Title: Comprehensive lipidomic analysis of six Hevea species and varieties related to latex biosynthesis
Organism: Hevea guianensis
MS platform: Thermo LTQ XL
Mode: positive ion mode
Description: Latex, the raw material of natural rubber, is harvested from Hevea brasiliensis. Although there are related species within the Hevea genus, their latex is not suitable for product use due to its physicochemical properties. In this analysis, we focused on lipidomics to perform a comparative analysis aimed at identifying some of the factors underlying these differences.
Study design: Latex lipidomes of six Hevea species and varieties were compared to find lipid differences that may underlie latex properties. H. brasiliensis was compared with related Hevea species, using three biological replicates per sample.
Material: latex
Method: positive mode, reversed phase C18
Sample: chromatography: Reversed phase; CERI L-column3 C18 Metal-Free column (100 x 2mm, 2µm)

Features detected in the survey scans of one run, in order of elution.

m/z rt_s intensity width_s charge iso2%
341.1 944 6.5e3 30 - -
283.3 947 3.6e3 14 - -
641.6 952 4.0e3 10 - -
349.2 956 3.2e3 20 - -
221.1 956 2.6e3 16 - -
519.2 956 3.9e3 30 - -
203.1 956 2.4e3 37 - -
812.7 957 3.0e3 9 - -
1258.6 958 6.3e3 28 - -
225.0 958 2.1e3 15 - -
281.1 959 3.6e3 137 - -
503.1 961 5.8e3 120 - -
209.1 961 3.5e3 49 - -
737.2 964 2.6e3 12 - -
487.3 964 2.4e3 12 - -
1258.5 968 6.2e3 15 - -
219.2 968 3.6e3 52 - -
687.2 971 3.4e3 117 - -
221.1 971 2.6e3 13 - -
297.1 971 2.3e3 15 - -
359.0 972 5.1e3 217 - -
497.2 972 5.1e3 6 - -
870.7 972 2.6e3 11 - -
707.4 974 6.3e3 23 1 -
841.5 974 5.8e3 13 - -
427.2 974 2.5e3 4 - -
341.1 975 5.6e3 62 - -
858.5 975 4.9e3 8 1 -
519.2 976 4.8e3 32 - -
573.3 976 3.2e3 8 - -
714.5 976 2.8e3 15 - -
886.5 977 6.2e3 13 1 -
767.3 979 2.7e3 42 - -
225.0 979 2.2e3 12 - -
751.6 981 5.0e3 25 1 -
534.5 981 3.9e3 13 - -
815.5 987 5.3e3 23 - -
487.3 987 3.8e3 29 - -
249.1 997 3.1e3 69 - -
516.4 1005 5.6e3 26 - -
219.2 1012 3.5e3 28 - -
1003.3 1012 2.8e3 67 - -
719.5 1012 2.8e3 44 - -
599.5 1016 6.2e3 31 - -
281.1 1020 4.2e3 98 - -
401.1 1020 3.4e3 91 - -
283.2 1020 3.3e3 49 - -
910.7 1020 2.9e3 23 - -
1255.8 1024 6.8e3 12 - -
311.3 1024 3.7e3 31 - -
625.3 1024 3.6e3 15 - -
445.1 1029 4.6e3 136 - -
297.1 1029 2.3e3 45 - -
909.6 1033 4.7e3 23 - -
817.5 1033 4.3e3 21 - -
812.6 1039 4.4e3 25 - -
259.2 1039 3.4e3 12 - -
427.1 1043 2.3e3 34 - -
679.5 1048 2.5e3 20 - -
209.1 1050 3.1e3 36 - -
623.4 1051 5.7e3 14 - -
813.2 1051 3.2e3 52 - -
497.2 1056 5.4e3 118 - -
575.5 1056 3.5e3 32 - -
503.1 1057 6.3e3 62 - -
349.2 1057 3.0e3 59 - -
695.5 1061 2.6e3 17 - -
231.2 1064 2.2e3 74 - -
790.4 1068 5.0e3 153 - -
721.5 1068 4.7e3 36 - -
716.5 1068 3.9e3 42 - -
602.5 1073 4.0e3 31 - -
687.2 1075 2.8e3 37 - -
744.6 1075 2.7e3 16 - -
793.2 1075 2.6e3 26 - -
219.2 1078 4.5e3 55 - -
737.2 1082 4.4e3 48 - -
745.3 1082 4.2e3 148 - -
544.5 1084 4.3e3 11 - -
595.2 1088 5.8e3 266 - -
911.6 1088 5.2e3 29 - -
808.2 1088 3.5e3 123 - -
767.3 1088 3.0e3 45 - -
1260.6 1088 2.8e3 53 - -
1223.8 1090 5.3e3 8 - -
341.1 1090 5.2e3 69 - -
415.1 1093 4.1e3 59 - -
779.6 1093 3.8e3 26 - -
698.2 1095 5.3e3 202 - -
697.7 1095 3.9e3 14 - -
1000.3 1095 3.0e3 8 - -
563.5 1095 3.0e3 14 - -
998.3 1095 3.0e3 18 - -
311.3 1095 2.7e3 10 - -
537.5 1096 6.8e3 9 - -
1031.5 1096 3.0e3 26 - -
209.1 1098 3.6e3 55 - -
299.0 1099 5.9e3 38 - -
225.1 1099 2.0e3 30 - -
807.2 1101 6.7e3 40 - -
503.1 1101 5.6e3 80 - -
487.3 1101 2.7e3 32 - -
1028.6 1103 5.0e3 14 1 -
819.6 1103 5.0e3 26 - -
849.5 1103 3.5e3 16 - -
1000.6 1106 6.8e3 14 - -
814.6 1106 5.8e3 12 - -
249.1 1106 3.5e3 52 - -
1003.3 1106 3.5e3 63 - -
221.1 1106 3.4e3 136 - -
519.2 1117 4.7e3 32 - -
497.2 1121 6.3e3 53 - -
1259.6 1121 5.9e3 73 - -
639.2 1125 2.9e3 202 - -
223.1 1129 5.4e3 78 - -
355.3 1129 4.7e3 49 - -
379.3 1138 5.9e3 37 - -
737.2 1138 3.8e3 43 - -
1004.3 1138 3.6e3 79 - -
415.1 1146 3.9e3 43 - -
221.1 1146 3.4e3 43 - -
667.5 1150 6.0e3 17 - -
729.4 1150 5.3e3 25 - -
1074.3 1150 3.8e3 21 - -
356.1 1150 1.8e3 25 - -
341.1 1154 6.6e3 107 - -
883.2 1154 6.2e3 89 1 -
1011.5 1154 5.7e3 272 - -
249.1 1154 4.0e3 43 - -
331.2 1154 2.7e3 35 - -
359.0 1158 6.1e3 23 - -
281.1 1158 3.7e3 47 - -
297.1 1158 3.2e3 43 - -
383.3 1166 5.7e3 31 - -
836.2 1166 3.1e3 35 - -
401.1 1171 4.5e3 108 - -
714.6 1173 5.3e3 18 - -
523.5 1173 3.2e3 23 - -
687.2 1173 2.3e3 39 - -
1303.2 1184 7.0e3 24 - -
495.2 1188 5.2e3 28 - -
741.6 1200 6.7e3 16 - -
291.2 1208 3.7e3 20 - -
401.1 1212 4.9e3 37 - -
281.1 1212 4.2e3 45 - -
221.1 1212 3.5e3 20 - -
728.6 1212 3.0e3 37 - -
299.1 1216 5.6e3 97 - -
705.5 1216 4.7e3 41 - -
1038.5 1216 2.3e3 24 - -
820.6 1220 6.6e3 16 - -
209.1 1220 3.3e3 33 - -
359.0 1224 5.0e3 202 - -
780.6 1224 4.3e3 20 - -
683.5 1229 6.4e3 20 - -
209.1 1229 2.8e3 30 - -
668.6 1233 6.9e3 17 - -
341.1 1233 6.0e3 27 - -
790.4 1233 5.8e3 41 - -
717.6 1233 4.1e3 29 - -
718.6 1233 3.6e3 25 - -
927.2 1233 3.0e3 37 - -
1260.6 1241 3.0e3 67 - -
756.6 1241 2.8e3 25 - -
231.1 1241 2.2e3 22 - -
742.6 1245 6.2e3 46 - -
719.5 1249 4.6e3 26 - -
445.1 1249 4.4e3 117 - -
537.5 1249 3.9e3 35 - -
355.3 1249 2.9e3 59 - -
565.6 1251 6.3e3 22 1 -
714.6 1251 4.5e3 42 1 -
1222.3 1252 6.4e3 18 - -
1221.3 1252 4.5e3 10 - -
281.0 1255 3.8e3 132 - -
209.1 1255 3.7e3 60 - -
763.4 1255 2.8e3 80 - -
356.1 1259 2.8e3 40 - -
733.6 1259 2.7e3 32 - -
836.3 1263 2.3e3 28 - -
829.2 1263 2.2e3 33 - -
1072.8 1267 6.9e3 16 - -
223.1 1271 5.3e3 117 - -
209.7 1271 1.4e3 32 - -
790.4 1275 4.6e3 56 1 -
487.3 1279 3.4e3 42 - -
1012.5 1279 2.3e3 45 - -
761.6 1283 6.7e3 17 1 -
1041.8 1283 5.5e3 14 - -
1058.8 1283 4.5e3 34 - -
698.6 1283 2.9e3 14 - -
993.4 1283 2.4e3 26 - -
698.2 1287 5.6e3 54 - -
313.3 1287 5.5e3 17 - -
762.3 1287 5.3e3 80 - -
721.6 1287 3.0e3 30 - -
551.5 1289 6.5e3 38 1 -
577.5 1289 4.5e3 25 - -
497.2 1292 6.3e3 142 - -
504.1 1292 1.8e3 15 - -
685.5 1297 6.6e3 19 - -
1100.8 1297 4.5e3 16 - -
701.5 1297 2.9e3 19 - -
597.3 1297 2.4e3 34 - -
696.6 1301 6.2e3 25 - -
1294.4 1301 3.8e3 16 - -
1007.8 1309 5.2e3 25 - -
639.2 1309 4.4e3 116 - -
355.3 1313 2.4e3 43 - -
219.2 1317 3.9e3 36 - -
1259.6 1321 6.3e3 202 - -
596.2 1321 3.4e3 48 - -
519.2 1324 6.5e3 147 - -
900.7 1324 5.8e3 28 - -
341.1 1328 6.7e3 107 - -
297.1 1328 3.4e3 157 - -
710.7 1332 6.8e3 16 - -
503.1 1332 6.1e3 52 - -
833.2 1332 3.4e3 37 - -
430.1 1332 2.7e3 52 - -
790.4 1337 6.5e3 85 - -
793.2 1337 4.7e3 123 - -
221.1 1337 4.6e3 153 - -
249.1 1337 3.7e3 100 - -
928.2 1337 3.0e3 78 - -
595.2 1341 6.5e3 90 - -
762.3 1341 6.2e3 77 - -
225.0 1341 3.2e3 182 - -
829.2 1341 2.8e3 66 - -
884.3 1345 6.2e3 202 - -
397.4 1345 5.3e3 21 - -
927.2 1345 4.0e3 119 1 -
209.1 1345 3.8e3 73 - -
219.2 1353 4.4e3 58 - -
970.8 1357 6.9e3 12 - -
661.5 1357 5.8e3 16 - -
640.6 1357 5.1e3 16 - -
619.5 1357 3.6e3 21 - -
1146.6 1357 2.7e3 174 - -
713.2 1357 2.7e3 25 - -
696.6 1365 6.1e3 29 - -
504.1 1365 2.5e3 21 - -
1003.8 1370 6.5e3 29 - -
830.7 1370 4.4e3 21 - -
281.1 1374 4.5e3 70 - -
886.7 1378 7.0e3 21 - -
331.2 1378 4.0e3 157 - -
1260.6 1382 4.3e3 107 - -
498.2 1382 2.2e3 21 - -
223.1 1386 5.4e3 89 - -
415.1 1386 4.0e3 85 - -
763.4 1386 3.6e3 70 - -
249.1 1386 3.0e3 58 - -
1031.5 1386 2.6e3 53 - -
927.8 1390 6.2e3 25 - -
920.7 1390 4.3e3 33 - -
209.1 1390 3.8e3 45 - -
836.3 1390 3.1e3 106 - -
281.1 1422 4.8e3 65 - -
793.2 1422 4.6e3 89 - -
415.0 1426 6.0e3 57 - -
429.1 1430 7.0e3 65 - -
762.3 1434 6.2e3 93 - -
327.3 1434 3.8e3 86 - -
395.4 1438 4.0e3 57 - -
767.3 1438 3.7e3 65 - -
813.2 1442 5.7e3 90 - -
503.1 1442 4.7e3 90 - -
331.2 1442 4.5e3 81 - -
975.3 1442 3.1e3 25 - -
1025.3 1442 2.4e3 37 - -
763.3 1450 3.4e3 49 - -
487.3 1450 3.0e3 33 - -
1260.6 1454 3.4e3 82 - -
960.8 1458 5.4e3 21 - -
789.2 1458 5.1e3 57 - -
1050.8 1458 3.6e3 21 - -
219.2 1458 3.2e3 41 - -
281.1 1463 5.1e3 66 - -
1168.4 1463 4.7e3 16 - -
728.6 1463 3.4e3 37 - -
1076.8 1467 6.5e3 29 1 -
1225.9 1467 6.2e3 21 - -
715.6 1467 4.8e3 25 - -
1229.9 1467 4.3e3 21 - -
812.7 1471 6.6e3 25 - -
1032.6 1471 2.7e3 57 - -
503.1 1475 5.9e3 82 1 -
874.7 1475 4.7e3 29 - -
1004.3 1479 7.0e3 97 - -
1040.8 1479 5.8e3 20 - -
205.2 1479 5.0e3 25 - -
249.1 1483 4.3e3 69 - -
698.2 1487 6.2e3 41 - -
532.4 1487 5.7e3 82 - -
790.3 1487 5.4e3 41 - -
789.2 1487 4.4e3 33 - -
700.6 1487 4.2e3 37 - -
597.3 1487 3.8e3 16 - -
221.1 1487 3.4e3 78 - -
746.3 1491 3.1e3 65 - -
810.7 1495 5.8e3 16 - -
1079.3 1499 6.2e3 28 - -
927.2 1499 5.6e3 82 1 -
1031.8 1499 4.0e3 20 - -
1006.8 1503 6.4e3 20 - -
737.2 1503 4.5e3 90 - -
249.1 1503 4.0e3 24 - -
519.1 1574 5.3e3 88 - -
669.5 1590 6.9e3 20 - -
753.7 1622 6.8e3 20 - -
1005.3 1622 5.8e3 32 - -
219.2 1622 5.3e3 40 - -
445.1 1630 6.6e3 189 - -
699.6 1630 6.1e3 109 - -
813.2 1630 5.9e3 32 - -
401.1 1634 5.4e3 64 - -
790.3 1638 6.1e3 56 - -
1260.6 1638 5.2e3 24 - -
664.4 1642 6.2e3 24 - -
1012.5 1654 4.9e3 81 - -
1339.1 1658 6.7e3 20 - -
890.8 1662 5.1e3 32 - -
209.1 1666 6.7e3 125 - -
299.0 1670 5.2e3 93 - -
1491.2 1682 6.4e3 20 - -
1163.0 1682 6.2e3 24 - -
918.8 1691 4.5e3 48 - -
702.6 1695 5.9e3 56 - -
281.1 1695 4.5e3 36 - -
297.1 1695 4.3e3 48 - -
503.1 1699 6.1e3 40 - -
892.8 1699 4.4e3 32 - -
746.3 1703 5.1e3 93 - -
1081.3 1707 6.1e3 76 - -
327.2 1707 5.7e3 101 - -
219.2 1707 4.9e3 60 - -
1048.3 1707 4.1e3 20 - -
597.3 1711 6.0e3 129 - -
299.1 1711 5.0e3 101 - -
415.3 1711 4.0e3 48 - -
965.8 1715 6.8e3 40 - -
431.3 1715 6.4e3 24 - -
687.2 1715 5.8e3 229 - -
355.2 1715 3.9e3 81 - -
301.1 1715 2.8e3 28 - -
596.2 1723 6.6e3 198 - -
221.1 1723 6.4e3 93 - -
790.4 1723 5.4e3 56 - -
295.1 1731 5.4e3 52 - -
993.4 1731 4.0e3 40 - -
209.1 1735 7.1e3 56 - -
1533.9 1735 6.3e3 20 - -
1031.5 1735 4.7e3 97 - -
1096.3 1739 5.5e3 64 - -
1046.9 1743 7.0e3 32 - -
415.1 1743 6.0e3 194 - -
1444.9 1743 6.0e3 16 - -
401.1 1743 5.6e3 64 - -
369.1 1747 5.4e3 48 - -
928.3 1747 3.9e3 57 - -
355.3 1747 3.8e3 28 - -
783.4 1747 3.4e3 60 - -
327.2 1751 5.1e3 65 - -
1047.9 1755 6.4e3 20 - -
763.4 1755 5.7e3 213 - -
219.2 1755 5.4e3 48 - -
203.1 1755 4.0e3 32 - -
427.1 1759 4.4e3 32 - -
503.1 1763 6.7e3 45 - -
359.0 1763 6.4e3 145 - -
926.3 1775 4.7e3 37 - -
498.2 1775 4.6e3 145 - -
519.1 1779 6.8e3 162 - -
487.3 1779 5.0e3 105 - -
1095.3 1799 6.8e3 157 - -
790.3 1799 4.2e3 53 - -
993.4 1803 4.5e3 61 - -
281.1 1808 5.8e3 61 - -
299.1 1812 5.6e3 58 - -
1146.6 1812 3.6e3 132 - -
487.3 1816 5.1e3 24 - -
783.4 1816 4.4e3 65 - -
431.3 1816 3.9e3 20 - -
963.7 1820 7.0e3 42 - -
1081.3 1820 6.2e3 69 - -
445.1 1820 4.6e3 61 - -
1163.6 1820 3.5e3 28 - -
249.1 1824 6.7e3 53 - -
327.3 1824 6.4e3 44 - -
597.3 1824 6.2e3 43 - -
977.7 1824 5.9e3 45 - -
1012.5 1824 4.7e3 88 - -
1096.3 1824 4.1e3 20 - -
1031.5 1824 3.6e3 37 - -
372.1 1828 3.7e3 24 - -
639.2 1832 5.8e3 55 - -
503.1 1836 5.8e3 24 - -
487.3 1836 4.2e3 19 - -
829.2 1840 3.3e3 28 - -
